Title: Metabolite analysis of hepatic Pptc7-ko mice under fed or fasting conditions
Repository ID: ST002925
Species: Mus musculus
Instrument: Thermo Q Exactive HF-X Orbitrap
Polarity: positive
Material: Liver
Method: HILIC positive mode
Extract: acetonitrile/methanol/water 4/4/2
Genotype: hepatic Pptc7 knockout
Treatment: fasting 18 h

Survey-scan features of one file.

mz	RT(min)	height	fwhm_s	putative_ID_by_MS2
407.301	0.50	2.4e7	5
789.465	0.50	2.4e7	3
434.311	0.50	2.0e7	4
485.289	0.50	1.9e7	3	C29H41O6+
283.056	0.50	1.3e7	3
354.336	0.50	1.2e7	2
291.976	0.50	1.1e7	2
502.315	0.50	1.0e7	2	C29H44NO6+
378.051	0.50	8.4e6	3
374.480	0.50	7.9e6	3
507.271	0.50	5.0e6	2
449.347	0.50	5.0e6	6
256.263	0.51	1.4e8	2
336.325	0.51	4.0e7	2
352.320	0.51	3.7e7	2
421.316	0.51	3.7e7	6
284.294	0.51	2.7e7	2
413.323	0.51	1.6e7	2
291.216	0.51	1.1e7	2
408.367	0.51	1.1e7	2
297.289	0.51	9.1e6	2
194.009	0.51	7.3e6	5
391.341	0.51	7.3e6	2
368.315	0.51	6.9e6	2
350.305	0.51	6.6e6	5
394.352	0.51	6.0e6	2
313.198	0.51	5.2e6	2
107.085	0.51	5.0e6	3	C8H11+
399.306	0.51	4.2e6	2
242.153	0.52	3.1e8	3	C16H20NO+
851.396	0.52	1.7e7	4
385.291	0.52	1.7e7	2
363.310	0.52	1.6e7	2
438.378	0.52	1.6e7	2
380.336	0.52	1.5e7	2
457.349	0.52	1.5e7	2
443.333	0.52	1.0e7	2
617.405	0.52	6.6e6	2
531.273	0.53	1.0e8	2
846.440	0.53	7.4e7	3
424.362	0.53	5.7e7	2
91.055	0.53	3.7e7	3
397.200	0.53	2.5e7	3
452.394	0.53	1.8e7	2
133.065	0.53	1.5e7	3
118.065	0.53	1.3e7	2
132.081	0.53	1.3e7	3
263.127	0.53	8.8e6	2
445.291	0.53	4.9e6	2
236.118	0.53	4.6e6	2
147.065	0.53	4.4e6	3
415.211	0.53	2.2e9	3
432.237	0.53	6.0e8	3
119.086	0.53	4.2e8	3
437.192	0.53	2.0e8	3
135.080	0.53	1.3e8	3	C9H11O+
281.138	0.53	1.2e8	3	C15H21O5+
453.166	0.53	1.1e8	3
212.019	0.53	8.7e7	3
429.318	0.53	3.3e7	2
107.086	0.53	3.2e7	2	C8H11+
130.065	0.53	2.7e7	2
295.117	0.53	1.8e7	3
407.336	0.53	1.7e7	2
105.070	0.53	1.2e7	3
556.304	0.53	1.2e7	2
176.107	0.53	9.9e6	3
812.444	0.53	8.8e6	4
352.306	0.53	7.6e6	2
117.070	0.53	6.9e6	3
104.062	0.53	6.4e6	4
544.268	0.53	5.4e6	2
106.065	0.53	4.8e6	3
129.055	0.53	4.6e6	3
239.211	0.53	4.2e6	2
207.159	0.54	1.4e8	2	C10H23O4+
229.141	0.54	4.0e7	2
387.179	0.54	2.9e7	2
496.420	0.54	2.7e7	2
473.344	0.54	2.5e7	2
151.096	0.54	1.7e7	2
482.404	0.54	1.6e7	2
404.206	0.54	1.3e7	2
460.268	0.54	8.9e6	4
245.114	0.54	8.5e6	2
459.236	0.54	8.1e6	2
548.300	0.54	7.6e6	4
446.252	0.54	7.4e6	3
501.375	0.54	7.2e6	2
476.262	0.54	6.8e6	2
487.359	0.54	6.1e6	2
867.369	0.54	5.3e6	3
473.263	0.54	5.0e6	4
130.086	0.54	5.0e6	2
134.096	0.54	4.0e6	3
468.389	0.55	7.3e7	2
224.185	0.55	4.9e7	2	C10H22O4 [M+NH4]+
387.192	0.55	1.5e7	2
451.362	0.55	6.9e6	2
228.195	0.55	4.8e6	3
